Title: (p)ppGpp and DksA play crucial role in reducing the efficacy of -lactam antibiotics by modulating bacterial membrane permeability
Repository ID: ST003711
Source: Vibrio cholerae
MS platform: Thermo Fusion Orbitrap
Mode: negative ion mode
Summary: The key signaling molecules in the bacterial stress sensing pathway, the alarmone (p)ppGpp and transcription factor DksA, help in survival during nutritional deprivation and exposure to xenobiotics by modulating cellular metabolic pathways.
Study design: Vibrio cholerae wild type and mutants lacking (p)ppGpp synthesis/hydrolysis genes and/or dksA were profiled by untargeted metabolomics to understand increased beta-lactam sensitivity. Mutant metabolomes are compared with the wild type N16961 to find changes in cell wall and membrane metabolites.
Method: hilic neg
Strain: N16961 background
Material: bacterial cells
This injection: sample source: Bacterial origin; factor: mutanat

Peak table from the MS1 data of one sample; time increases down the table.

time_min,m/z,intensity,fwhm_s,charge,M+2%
5.22,176.843,1.3e4,5,-,-
5.22,217.119,1.3e4,18,-,-
5.22,394.650,1.3e4,25,-,-
5.22,209.067,1.3e4,18,-,-
5.22,166.860,1.2e4,25,-,-
5.22,616.448,1.2e4,25,-,-
5.22,70.946,1.2e4,18,-,-
5.22,692.378,1.2e4,9,-,-
5.22,221.971,1.0e4,14,-,-
5.22,560.487,1.0e4,29,-,-
5.22,121.944,9.8e3,37,-,-
5.22,173.004,9.2e3,7,-,-
5.22,302.746,8.7e3,37,-,-
5.22,524.544,8.4e3,9,-,-
5.22,338.689,8.4e3,29,-,-
5.22,189.861,8.2e3,11,-,-
5.22,686.387,8.1e3,30,-,-
5.22,988.109,8.0e3,34,-,-
5.22,628.428,7.9e3,30,-,-
5.22,470.580,7.5e3,25,-,-
5.22,219.845,7.3e3,29,-,-
5.22,412.622,7.3e3,29,-,-
5.22,634.420,6.7e3,30,-,-
5.22,766.311,6.5e3,23,-,-
5.22,115.921,6.0e3,16,-,-
5.22,311.100,5.6e3,11,-,-
5.22,780.287,5.2e3,20,-,-
5.22,112.015,4.7e3,20,-,-
5.22,80.917,4.6e3,16,-,-
5.22,298.157,4.4e3,21,-,-
5.25,265.148,3.1e4,21,-,-
5.25,339.200,3.0e4,36,1,-
5.25,720.491,1.6e4,62,-,-
5.25,174.840,1.0e4,27,-,-
5.25,746.507,8.0e3,37,-,-
5.25,702.360,7.2e3,18,-,-
5.25,176.981,6.3e3,50,-,-
5.28,256.903,1.7e4,9,-,-
5.28,227.937,1.2e4,11,-,-
5.28,338.817,1.0e4,11,-,-
5.31,190.952,4.1e4,11,-,-
5.31,228.908,3.6e4,9,-,-
5.31,273.002,2.5e4,7,-,-
5.31,174.978,2.4e4,11,-,-
5.31,91.004,2.3e4,170,-,-
5.31,279.858,2.2e4,12,-,-
5.31,277.861,2.1e4,11,-,-
5.31,452.703,2.1e4,14,-,-
5.31,318.976,1.9e4,9,-,-
5.31,257.028,1.5e4,7,-,-
5.31,454.700,1.3e4,13,-,-
5.31,286.867,1.1e4,11,-,-
5.31,526.636,1.0e4,9,-,-
5.31,436.729,9.0e3,11,-,-
5.31,857.481,8.2e3,11,-,-
5.31,438.726,7.6e3,9,-,-
5.31,221.852,7.3e3,36,-,-
5.31,281.855,7.3e3,7,-,-
5.31,266.882,7.2e3,7,-,-
5.31,586.592,7.0e3,7,-,-
5.31,241.884,6.8e3,11,-,-
5.31,176.975,6.6e3,9,-,-
5.31,360.799,6.3e3,11,-,-
5.31,584.595,6.2e3,9,-,-
5.34,187.010,1.4e4,59,-,-
5.34,167.021,9.9e3,7,-,-
5.34,264.885,9.1e3,11,-,-
5.34,388.658,8.2e3,25,-,-
5.34,154.869,7.7e3,55,-,-
5.34,489.661,6.8e3,20,-,-
5.34,318.096,6.4e3,12,-,-
5.37,172.842,1.2e4,21,-,-
5.37,300.749,1.1e4,25,-,-
5.37,244.068,7.1e3,9,-,-
5.37,112.999,5.3e3,68,-,-
5.40,344.183,3.6e4,11,-,-
5.40,253.093,1.3e4,12,-,-
5.40,152.937,8.6e3,27,-,-
5.40,984.114,7.7e3,27,-,-
5.40,487.664,7.4e3,14,-,-
5.40,177.845,6.1e3,16,-,-
5.40,676.404,5.1e3,29,-,-
5.40,697.483,5.1e3,18,-,-
5.40,156.866,4.7e3,27,-,-
5.43,155.002,5.1e4,199,-,-
5.43,155.866,3.9e4,59,-,-
5.43,201.802,3.5e4,29,-,-
5.43,513.665,2.1e4,16,2,-
5.43,514.674,2.1e4,12,2,-
5.43,203.023,9.3e3,66,-,-
5.43,187.109,6.0e3,30,-,-
5.46,500.658,5.1e4,11,2,-
5.46,477.173,3.5e4,9,-,-
5.46,158.847,2.6e4,25,-,-
5.46,166.833,1.4e4,21,-,-
5.46,977.497,1.3e4,9,2,-
5.46,538.521,1.2e4,34,-,-
5.46,111.009,1.2e4,37,-,-
5.46,542.515,1.2e4,12,-,-
5.46,168.914,1.2e4,44,-,-
